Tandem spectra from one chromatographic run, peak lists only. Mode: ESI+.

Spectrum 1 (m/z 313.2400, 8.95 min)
<moz>99.0820 109.1201 123.1021 140.1142 143.0667 151.1455 154.1878 155.1733 171.1671 191.2287 205.1427 207.1575 213.1583 225.2122 231.2528 239.1053 240.1703 249.1980 253.1553 255.2661 265.2549 267.2194 268.2726 269.3069 271.2524 277.2901 278.3392 281.2447 283.1478 295.2193 296.1809</moz>
<rel_int>0.20 0.03 0.02 0.05 0.03 0.06 0.05 0.09 0.15 0.11 0.03 0.15 0.02 0.31 0.05 0.04 0.08 0.04 0.13 0.06 0.03 0.26 0.02 0.03 0.03 0.10 0.03 0.06 0.29 1.00 0.07</rel_int>

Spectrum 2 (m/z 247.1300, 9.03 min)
<moz>125.0962 135.0805 141.0886 149.0597 149.0961 161.0961 163.1118 173.0962 175.1119 177.0912 187.1118 189.1277 191.1068 201.1275 203.1431 205.0861 205.1226 219.1380 229.1225 229.1589 247.1328</moz>
<rel_int>0.03 0.05 0.04 0.10 0.06 0.03 0.03 0.14 0.06 0.19 0.04 0.02 0.22 0.94 0.10 0.19 0.02 0.33 0.26 0.12 1.00</rel_int>

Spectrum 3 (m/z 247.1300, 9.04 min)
<moz>125.0711 134.9905 149.0362 173.0807 175.1119 177.0577 187.1607 189.1269 191.1236 201.0966 201.8867 203.1236 205.0595 219.1403 229.1127 229.9375</moz>
<rel_int>0.03 0.03 0.09 0.04 0.04 0.16 0.03 0.05 0.32 1.00 0.03 0.14 0.55 0.56 0.81 0.04</rel_int>

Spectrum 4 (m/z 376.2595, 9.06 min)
<moz>209.2408 213.1812 257.3199 274.2824 292.2763 293.3068 295.2542 302.2246 313.2305 331.2818 346.3874 358.2925 359.2023</moz>
<rel_int>0.06 0.02 0.03 0.02 0.11 0.46 0.02 0.19 0.04 0.02 0.03 1.00 0.08</rel_int>

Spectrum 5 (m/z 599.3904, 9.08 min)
<moz>138.0590 159.1187 166.1978 184.0439 210.2044 216.1057 217.0062 224.1846 253.2365 255.1886 298.2234 299.0207 302.2315 303.2362 309.2371 345.3003 385.2823 385.9788 411.4408 416.2991 424.4630 467.4099 468.4550 483.3519 514.5057 522.4157 523.4686 525.4453 538.4444 539.4058 541.4922 543.1570 555.3412 567.4129 581.4381 582.3250</moz>
<rel_int>0.07 0.05 0.06 0.06 0.18 0.70 0.04 0.12 0.02 0.02 0.83 0.02 0.37 0.03 0.02 0.03 0.84 0.05 0.04 0.64 0.04 1.00 0.03 0.02 0.02 0.02 0.02 0.02 0.09 0.08 0.05 0.02 0.02 0.08 0.15 0.05</rel_int>

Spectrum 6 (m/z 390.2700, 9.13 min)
<moz>99.0331 123.0784 125.0510 209.1368 219.1266 223.1043 253.1536 278.2950 288.2290 289.2137 293.2597 302.2602 306.1802 307.1985 308.2020 309.2836 313.2453 316.1910 318.2508 326.2854 327.2310 330.2649 331.3455 332.3466 334.2351 343.3837 345.2345 346.2452 348.1853 354.0823 355.2212 358.2813 360.3168 371.3149 372.2917 373.2040</moz>
<rel_int>0.04 0.07 0.03 0.08 0.03 0.04 0.04 0.05 0.10 0.07 0.18 0.10 0.50 0.40 0.29 0.03 0.05 0.19 0.06 0.05 0.16 0.07 0.06 0.09 0.05 0.04 0.19 0.04 0.04 0.09 0.08 0.07 0.08 0.14 1.00 0.19</rel_int>

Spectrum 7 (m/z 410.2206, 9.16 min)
<moz>138.0892 156.1870 205.1435 237.2143 243.1165 254.1913 255.2206 277.2880 280.2798 297.2689 298.3056 306.2725 308.2132 309.2017 310.2216 320.3246 321.3090 326.2364 327.1624 335.3168 336.2693 347.3327 349.2177 350.3067 351.3235 352.1891 363.4233 364.2683 365.2774 366.1925 375.2674 377.3138 378.2800 391.3280 392.2756 393.2629</moz>
<rel_int>0.09 0.13 0.05 0.05 0.05 0.19 0.06 0.10 0.09 0.33 0.17 0.05 0.12 0.17 0.05 0.07 0.04 0.08 0.22 0.07 0.26 0.10 0.09 0.10 0.14 0.07 0.09 0.15 0.20 0.05 0.05 0.09 0.10 0.49 1.00 0.41</rel_int>

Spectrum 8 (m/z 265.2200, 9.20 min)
<moz>95.1195 109.1127 119.0406 121.0942 123.0723 125.0697 127.0486 133.0578 137.1130 143.0478 149.0875 151.1029 153.0377 159.0864 163.1498 167.0631 169.1048 173.1493 177.1337 181.1873 187.1861 189.1444 191.1069 193.1578 195.0985 203.1261 205.1371 207.1407 209.1440 219.1257 221.1663 223.1311 229.1883 233.1457 237.2021 247.1765</moz>
<rel_int>0.05 0.10 0.06 0.04 0.41 0.09 0.21 0.10 0.09 0.04 0.10 0.34 0.04 0.11 0.05 0.04 0.08 0.04 0.03 0.04 0.10 0.30 0.05 0.03 0.04 0.04 0.07 0.12 0.08 0.09 0.04 0.09 0.38 0.06 0.03 1.00</rel_int>

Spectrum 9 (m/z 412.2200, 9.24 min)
<moz>245.1871 279.2234 295.3480 299.3151 309.2013 310.2354 311.2115 312.0849 327.1816 328.2715 329.2609 331.3766 337.2469 338.2920 349.3503 351.3851 352.3320 353.2693 354.4081 355.2474 366.3144 367.3251 376.3536 377.3921 379.3866 380.3232 393.2444 394.3464 395.2419 404.1235</moz>
<rel_int>0.06 0.06 0.08 0.05 0.06 0.16 0.51 0.07 0.18 0.22 0.20 0.08 0.11 0.28 0.21 0.06 0.14 0.05 0.07 0.06 0.09 0.38 0.06 0.13 0.07 0.09 0.34 1.00 0.64 0.05</rel_int>

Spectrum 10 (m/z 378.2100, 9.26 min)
<moz>97.0914 99.0747 101.0842 111.1433 113.0850 115.0531 123.1483 125.1682 141.0684 142.1050 155.0633 157.1364 189.1545 227.2421 231.2253 248.2393 276.2260 292.2195 293.2757 294.1519 295.1190 303.3102 304.2840 308.2957 315.2630 318.2814 331.1241 332.4043 333.3373 342.3139 343.3850 346.3018 359.4091 360.3153 361.3089</moz>
<rel_int>0.07 0.07 0.05 0.03 0.08 0.07 0.06 0.03 0.05 0.05 0.03 0.05 0.02 0.03 0.03 0.09 0.03 0.03 0.03 0.13 0.04 0.04 0.03 0.55 0.06 0.03 0.03 0.03 0.05 0.06 0.03 0.05 0.14 1.00 0.08</rel_int>

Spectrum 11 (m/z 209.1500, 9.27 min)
<moz>123.0788 135.0722 137.1161 139.1266 149.1427 151.1317 153.1403 163.2097 165.1711 167.1160 173.2155 177.2230 180.9914 191.1642 192.2040</moz>
<rel_int>0.06 0.20 0.04 0.06 0.11 0.13 0.57 0.14 0.06 0.16 0.06 0.04 0.07 1.00 0.03</rel_int>

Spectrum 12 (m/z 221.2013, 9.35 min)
<moz>99.0447 111.1251 123.1512 133.1139 135.1545 137.1449 138.1347 147.1656 149.1422 151.1925 161.1234 165.0871 175.1326 178.2133 179.1128 185.2173 203.1972 204.1078</moz>
<rel_int>0.05 0.03 0.05 0.08 0.09 0.04 0.04 0.06 0.16 0.07 0.14 0.11 0.28 0.03 0.11 0.02 1.00 0.07</rel_int>

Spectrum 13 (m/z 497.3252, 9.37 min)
<moz>227.0997 269.2169 307.2180 311.2344 321.2958 349.1998 365.2782 367.4162 379.3309 384.3776 399.2498 410.2485 411.2023 412.3274 421.2345 423.2978 433.1551 437.2435 439.3650 440.2398 450.5513 451.3683 452.3186 455.2591 461.0848 465.3139 478.3757 479.3180 480.3506</moz>
<rel_int>0.02 0.02 0.02 0.02 0.02 0.03 0.03 0.03 0.02 0.02 0.03 1.00 0.02 0.03 0.02 0.04 0.03 0.13 0.09 0.06 0.02 0.05 0.04 0.02 0.03 0.11 0.04 0.30 0.24</rel_int>

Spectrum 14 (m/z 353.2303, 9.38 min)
<moz>123.0804 137.1485 149.1093 151.1351 165.0724 167.1655 171.0760 179.1750 181.1911 187.1020 195.2318 197.1265 209.1710 221.2035 231.1991 237.2136 251.2095 265.2844 267.2543 269.1836 275.3009 277.2028 279.3012 289.3314 291.3621 293.2144 295.2738 297.1727 307.3029 308.2934 311.2845 317.2890 321.2211 334.3239 335.2866 336.2757</moz>
<rel_int>0.05 0.03 0.04 0.04 0.02 0.02 0.05 0.04 0.03 0.02 0.04 0.05 0.03 0.03 0.05 0.06 0.05 0.02 0.02 0.04 0.02 0.05 0.06 0.03 0.03 0.14 0.08 0.04 0.18 0.04 0.04 0.13 0.22 0.03 1.00 0.07</rel_int>

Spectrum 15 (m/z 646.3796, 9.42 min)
<moz>201.0692 329.1892 383.3375 401.2379 511.3761 529.2792 534.4980 583.3877 600.6317 601.4220 602.3195</moz>
<rel_int>0.07 0.04 0.02 0.15 0.02 0.22 0.05 0.04 0.04 1.00 0.03</rel_int>

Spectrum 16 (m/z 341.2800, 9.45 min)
<moz>132.0595 210.1827 267.1663 268.2321 269.2482 281.1421 283.2341 291.2674 309.2860 323.2416 324.2056</moz>
<rel_int>0.22 0.12 0.02 0.09 0.29 0.02 0.13 0.21 1.00 0.13 0.03</rel_int>

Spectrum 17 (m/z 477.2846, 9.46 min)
<moz>102.1263 123.1630 135.1383 209.1234 250.3044 309.2638 347.2712 364.3597 365.3543 376.3177 377.3112 378.3534 390.2825 414.3769 417.2179 419.3282 432.3120 439.3901 440.4026 441.3787 442.4185 445.2737 458.3664 459.3415 460.3310</moz>
<rel_int>0.15 0.02 0.04 1.00 0.04 0.05 0.02 0.07 0.03 0.11 0.07 0.04 0.31 0.03 0.04 0.06 0.04 0.32 0.08 0.08 0.02 0.06 0.05 0.22 0.14</rel_int>

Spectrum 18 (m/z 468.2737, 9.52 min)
<moz>125.0090 140.1245 311.3181 333.3283 335.3925 338.2601 351.3110 352.3646 356.3658 367.1806 369.2705 379.3340 383.4362 384.2241 387.3482 391.2136 393.3497 394.3873 396.2995 405.2797 407.1283 408.2029 409.2454 410.2603 411.2185 422.3705 423.2950 425.1345 432.1478 433.2535 435.3857 436.3346 449.3870 450.3141 451.2858 459.4461</moz>
<rel_int>0.06 0.06 0.07 0.12 0.06 0.06 0.09 0.07 0.09 0.09 0.06 0.09 0.07 0.14 0.07 0.07 0.07 0.08 0.06 0.24 0.20 0.29 0.15 0.37 0.15 0.07 0.75 0.07 0.10 0.19 0.06 0.25 0.25 1.00 0.47 0.11</rel_int>

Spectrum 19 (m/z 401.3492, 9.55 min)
<moz>169.1424 183.1368 197.1122 201.0744 213.1222 225.1657 238.2274 253.2451 255.2496 257.2476 265.2051 269.2416 283.1725 285.2430 287.2915 311.2475 317.1965 320.3082 329.1590 337.3856 338.2139 341.0779 342.4065 343.3186 355.3152 356.2499 357.2653 359.2617 363.2685 365.2991 366.3150 369.2291 373.2437 383.2156 384.3144 392.8407</moz>
<rel_int>0.03 0.03 0.04 0.25 0.05 0.03 0.03 0.03 0.09 0.05 0.11 0.08 0.06 0.03 0.03 0.10 0.07 0.03 0.24 0.03 0.20 0.14 0.06 1.00 0.09 0.20 0.04 0.03 0.03 0.17 0.03 0.12 0.03 0.84 0.17 0.04</rel_int>

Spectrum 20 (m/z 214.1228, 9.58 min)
<moz>58.0627 74.0637 85.0129 112.1529 113.1376 114.0721 126.1102 138.1509 139.0797 141.1803 142.0935 150.1160 152.1410 153.1010 154.1062 156.0708 158.0852 163.1111 168.1292 169.1384 171.1467 172.1491 179.1056 185.1326 185.9712 195.1891 196.1946 197.0892</moz>
<rel_int>0.03 0.04 0.06 0.12 0.05 0.03 0.03 0.47 0.26 0.05 0.02 0.02 0.04 0.70 0.42 0.04 0.28 0.02 0.03 0.03 0.08 0.13 0.02 0.04 0.05 0.20 1.00 0.51</rel_int>

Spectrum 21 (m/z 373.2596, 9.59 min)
<moz>187.1735 202.9683 223.1372 225.2480 235.2352 241.1948 243.0977 255.2620 257.2153 271.2330 273.3358 283.3402 284.3102 285.2172 289.3208 293.2034 294.3040 297.3496 298.2239 299.2404 303.1727 310.2815 313.2269 313.8999 315.3275 316.2809 317.1930 327.3658 328.3975 329.3135 331.1641 337.3263 341.2419 355.2863 356.2448 357.1720</moz>
<rel_int>0.03 0.03 0.02 0.04 0.04 0.03 0.02 0.03 0.05 0.06 0.04 0.04 0.02 0.03 0.04 0.02 0.03 0.03 0.02 0.12 0.14 0.22 0.16 0.03 0.04 0.09 0.43 0.13 0.32 0.02 0.04 0.11 0.17 1.00 0.31 0.05</rel_int>

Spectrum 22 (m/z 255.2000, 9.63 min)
<moz>167.1570 181.1516 195.1772 197.1906 199.1555 209.2434 211.1241 219.2030 223.2363 237.2251 238.2050</moz>
<rel_int>0.02 0.02 0.17 0.04 0.03 0.35 0.03 0.06 0.03 1.00 0.04</rel_int>

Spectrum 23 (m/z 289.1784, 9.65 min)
<moz>123.1157 124.9537 135.1321 149.0841 151.1150 163.1239 165.1705 167.1090 187.1351 189.2109 191.1718 201.2321 203.1316 205.2008 213.1299 215.1937 217.2149 219.2010 229.1738 231.2730 233.2405 243.2341 245.2554 247.1809 253.3086 257.0740 259.1902 261.2517 271.2502 272.2193</moz>
<rel_int>0.04 0.02 0.02 0.12 0.04 0.03 0.04 0.06 0.03 0.05 0.04 0.03 0.04 0.05 0.02 0.04 0.04 0.03 0.14 0.08 0.09 0.13 0.06 0.07 0.07 0.04 0.22 0.17 1.00 0.08</rel_int>

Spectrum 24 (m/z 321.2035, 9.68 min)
<moz>245.1679 263.2673 289.1510 291.1727 303.1996</moz>
<rel_int>1.00 0.02 0.05 0.12 0.15</rel_int>

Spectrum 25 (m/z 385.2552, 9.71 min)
<moz>119.1215 149.1604 184.0564 197.2046 201.2434 223.1786 227.2087 239.2013 249.2600 259.2019 263.1866 265.1534 267.2628 269.2462 271.2767 281.2829 283.2838 285.2580 287.1595 297.2584 299.3328 311.2587 322.2381 323.2303 325.3302 327.3913 329.3163 338.3334 339.3140 340.2738 341.2451 343.3979 349.3632 353.3032 367.2664 368.3829</moz>
<rel_int>0.02 0.03 0.02 0.03 0.03 0.02 0.03 0.03 0.05 0.04 0.06 0.08 0.04 0.05 0.03 0.02 0.05 0.04 0.06 0.05 0.05 0.07 0.06 0.03 0.16 0.12 0.06 0.08 0.27 0.12 0.03 0.04 0.09 0.65 1.00 0.14</rel_int>

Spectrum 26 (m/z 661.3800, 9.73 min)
<moz>237.1327 247.2681 252.2364 253.1500 266.1531 405.3164 419.4004 433.3358 461.2563 475.5049 521.5477 522.5425 523.5531 531.4725 541.5028 545.3881 547.3255 548.5338 549.6191 568.7260 573.3912 585.4565 586.6972 587.5226 597.4433 598.3458 601.4512 603.4721 625.2725 626.6732 629.3593 632.6651 633.6804 643.3874 644.4457 652.7912</moz>
<rel_int>0.14 0.14 0.79 0.12 0.15 0.10 0.16 0.13 0.13 0.11 0.44 0.24 0.10 0.17 0.12 0.15 0.37 1.00 0.45 0.11 0.16 0.19 0.13 0.19 0.12 0.16 0.38 0.36 0.32 0.19 0.62 0.49 0.77 0.79 0.72 0.23</rel_int>

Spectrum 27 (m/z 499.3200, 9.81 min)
<moz>227.1982 265.1901 267.2172 293.2033 295.1887 311.2125 367.2167 369.3292 381.2758 383.3655 392.3553 409.3322 410.3506 411.3006 412.2269 414.3171 423.3854 425.3745 426.3284 435.4480 436.3827 439.1976 440.4211 441.3388 443.3948 453.5455 454.3446 455.1593 463.1505 464.3532 467.3782 469.4019 480.5197 481.4376 482.4066 490.5769</moz>
<rel_int>0.05 0.04 0.05 0.03 0.04 0.04 0.05 0.05 0.06 0.06 0.05 0.05 0.06 0.12 1.00 0.04 0.07 0.09 0.04 0.05 0.08 0.21 0.06 0.16 0.05 0.11 0.25 0.05 0.08 0.05 0.12 0.04 0.07 0.33 0.21 0.12</rel_int>

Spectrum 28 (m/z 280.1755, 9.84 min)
<moz>89.0378 90.0229 99.1088 109.1191 123.0945 145.0323 146.0330 149.0535 150.9927 152.0418 155.1312 165.1263 167.1039 175.1253 179.1395 181.1469 182.2213 189.2229 197.1511 203.1815 205.2627 207.1350 208.0394 211.1969 221.1352 223.1383 224.2505 225.1867 235.1674 239.2589 245.1751 249.1260 253.1915 262.2231 263.2168 264.1142</moz>
<rel_int>0.13 0.05 0.04 0.04 0.10 0.23 0.26 0.08 0.13 0.05 0.03 0.05 0.05 0.04 0.03 0.05 0.03 0.04 0.03 0.05 0.06 0.09 0.09 0.05 0.10 0.13 0.07 0.07 0.11 0.04 0.24 0.08 0.04 0.05 1.00 0.37</rel_int>

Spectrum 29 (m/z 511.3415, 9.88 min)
<moz>249.2297 295.2286 323.3503 364.2495 365.2615 367.3819 379.3026 381.3100 382.2288 391.3670 395.3631 406.3468 410.2887 411.3661 412.2615 435.3707 438.3448 439.2507 448.4550 451.3704 453.4127 454.3816 465.4140 466.4161 475.2529 479.2482 493.3128 494.3910 502.8558</moz>
<rel_int>0.02 0.03 0.03 0.09 0.07 0.02 0.02 0.04 0.03 0.02 0.02 0.05 0.58 0.11 1.00 0.07 0.03 0.02 0.06 0.16 0.76 0.02 0.05 0.08 0.04 0.10 0.24 0.08 0.03</rel_int>

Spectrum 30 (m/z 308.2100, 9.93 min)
<moz>59.0650 69.1013 117.0816 125.9421 140.1635 141.1378 156.1059 162.1554 175.1606 179.1320 182.1330 202.1641 207.1975 209.0098 210.2511 217.2265 220.1683 221.1645 234.1910 236.2809 248.2487 249.2510 252.2140 254.2540 263.1184 270.9854 271.8884 273.0208 276.3023 289.3300 290.2237 291.2706 299.8677</moz>
<rel_int>0.04 0.04 0.03 0.03 0.09 0.08 0.06 0.03 0.03 0.04 0.03 0.04 0.05 0.04 0.04 0.06 0.07 0.04 0.04 0.04 0.13 0.03 0.14 0.06 0.08 0.15 0.09 0.06 0.07 0.10 1.00 0.16 0.14</rel_int>

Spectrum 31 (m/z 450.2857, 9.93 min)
<moz>102.1280 111.0802 112.0489 121.1028 123.1170 128.8660 135.0803 149.0588 164.1078 209.1171 222.1481 265.1795 289.1794 292.1994 293.2053 303.1905 328.1482 376.2590 377.2626 394.1320 405.2555 450.2922</moz>
<rel_int>0.03 0.02 0.02 0.02 0.03 0.02 0.29 0.02 0.03 1.00 0.03 0.22 0.05 0.03 0.04 0.07 0.03 0.16 0.79 0.02 0.03 0.09</rel_int>

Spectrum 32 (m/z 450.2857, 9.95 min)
<moz>377.4285 387.3485 404.2882 405.3137 433.3350</moz>
<rel_int>0.04 0.02 0.04 0.30 1.00</rel_int>

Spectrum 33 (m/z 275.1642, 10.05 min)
<moz>107.0856 109.1013 111.0442 111.0805 125.0961 135.0804 149.0597 149.0961 151.0753 153.0910 163.1119 173.0962 175.0157 175.1118 177.1275 187.1113 189.1273 191.1070 201.0912 201.1274 203.1429 205.0859 205.1223 215.1066 215.1430 217.1222 219.1010 219.1384 229.1219 229.1588 231.1742 233.1177 233.1541 247.1694 257.1537 257.1903</moz>
<rel_int>0.18 0.08 0.11 0.05 0.38 0.33 0.67 0.06 0.05 1.00 0.07 0.07 0.11 0.08 0.14 0.11 0.09 0.06 0.05 0.13 0.05 0.07 0.09 0.06 0.18 0.09 0.15 0.09 0.06 0.68 0.06 0.11 0.08 0.13 0.51 0.10</rel_int>

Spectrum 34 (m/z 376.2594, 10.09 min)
<moz>97.0454 99.1226 109.0234 123.1400 125.0851 141.1019 141.9136 163.0598 165.2039 171.1946 183.1759 209.1954 211.1974 254.2233 258.2553 274.3126 275.2790 292.3452 293.2548 297.2949 299.2171 302.3095 306.1625 313.2645 316.3436 317.2086 326.2704 331.3062 333.0843 334.1762 340.2354 341.2835 357.2768 358.3891 359.2663 360.1417</moz>
<rel_int>0.04 0.04 0.03 0.07 0.04 0.05 0.03 0.03 0.03 0.03 0.03 0.09 0.04 0.03 0.06 0.04 0.03 0.08 0.67 0.09 0.03 0.36 0.21 0.17 0.10 0.07 0.03 0.57 0.03 0.03 0.03 0.05 0.04 1.00 0.24 0.04</rel_int>

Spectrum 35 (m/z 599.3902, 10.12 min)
<moz>159.1585 184.1544 196.1559 202.1536 210.2257 216.1140 242.2408 298.2556 302.2175 367.3387 385.3000 459.3379 467.5065 499.3566 500.3099 539.3264 541.3768 543.3073 554.4880 567.3668 581.4197 582.3346</moz>
<rel_int>0.03 0.59 0.05 0.04 0.02 0.56 0.03 1.00 0.22 0.02 0.20 0.12 0.33 0.79 0.03 0.05 0.04 0.05 0.10 0.06 0.07 0.04</rel_int>

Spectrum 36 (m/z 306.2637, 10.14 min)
<moz>109.1120 123.1112 140.1575 145.0720 149.0912 150.1488 155.1583 166.1680 171.0676 176.1565 187.9905 190.2315 204.1562 205.0826 217.1634 218.0991 220.2082 222.1196 230.1220 232.1279 233.0680 243.2145 246.1073 247.2542 248.1609 249.0440 250.2399 261.1996 264.0447 270.2960 274.2191 278.2093 288.1844 289.2184</moz>
<rel_int>0.02 0.04 0.02 0.08 0.04 0.08 0.04 0.04 0.04 0.02 0.03 0.03 0.04 0.06 0.03 0.03 0.06 0.06 0.04 0.11 0.08 0.07 0.04 0.02 0.09 0.03 0.08 0.08 0.08 0.07 0.13 0.06 1.00 0.66</rel_int>

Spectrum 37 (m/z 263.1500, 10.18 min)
<moz>95.0856 99.0809 109.1013 123.0804 123.1169 132.1385 135.0803 141.0910 149.0597 149.0961 175.1117 189.1278 203.1059 217.1226 217.1603 221.1169 233.1541 244.1418 245.1170 245.1548 245.1907 245.2263</moz>
<rel_int>0.05 0.02 0.02 0.07 0.03 0.04 0.07 1.00 0.17 0.07 0.03 0.03 0.02 0.04 0.06 0.03 0.05 0.04 0.05 0.16 0.04 0.03</rel_int>

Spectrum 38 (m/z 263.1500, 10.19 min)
<moz>123.1009 132.1277 135.1252 137.1274 141.0287 147.1525 149.0529 151.1492 161.1510 165.1270 167.1142 175.0804 177.1422 179.1637 189.1880 191.1268 193.1094 201.2067 203.0731 205.1799 207.1483 217.1802 219.1959 221.1900 227.2360 231.2108 233.1611 235.2290 244.2614 245.2356 246.2212</moz>
<rel_int>0.06 0.15 0.04 0.02 0.96 0.02 0.15 0.03 0.04 0.03 0.04 0.04 0.04 0.03 0.05 0.04 0.04 0.02 0.08 0.12 0.08 0.16 0.03 0.14 0.07 0.02 0.06 0.04 0.06 1.00 0.04</rel_int>

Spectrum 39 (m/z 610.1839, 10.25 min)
<moz>149.0450 167.0556 221.0845 225.0429 239.0951 281.0514 285.0099 299.0620 344.9767 355.0703 373.0808 400.9853 415.0367 418.9958</moz>
<rel_int>0.17 0.06 0.23 0.02 0.16 0.11 0.30 0.22 0.05 1.00 0.02 0.10 0.10 0.09</rel_int>

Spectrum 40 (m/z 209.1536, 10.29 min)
<moz>106.9759 123.1586 133.0763 139.0975 163.2108 165.1621 165.8903 167.2179 168.1372 177.2099 191.1744 191.8678</moz>
<rel_int>0.02 0.11 0.03 0.08 0.16 0.11 0.02 0.18 0.03 0.03 1.00 0.03</rel_int>

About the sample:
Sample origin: Homo sapiens
MS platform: LTQ Orbitrap Velos
Material: primary human airway epithelial cells
Treatment: icMERS-CoV infection
Time: 0 h
Method: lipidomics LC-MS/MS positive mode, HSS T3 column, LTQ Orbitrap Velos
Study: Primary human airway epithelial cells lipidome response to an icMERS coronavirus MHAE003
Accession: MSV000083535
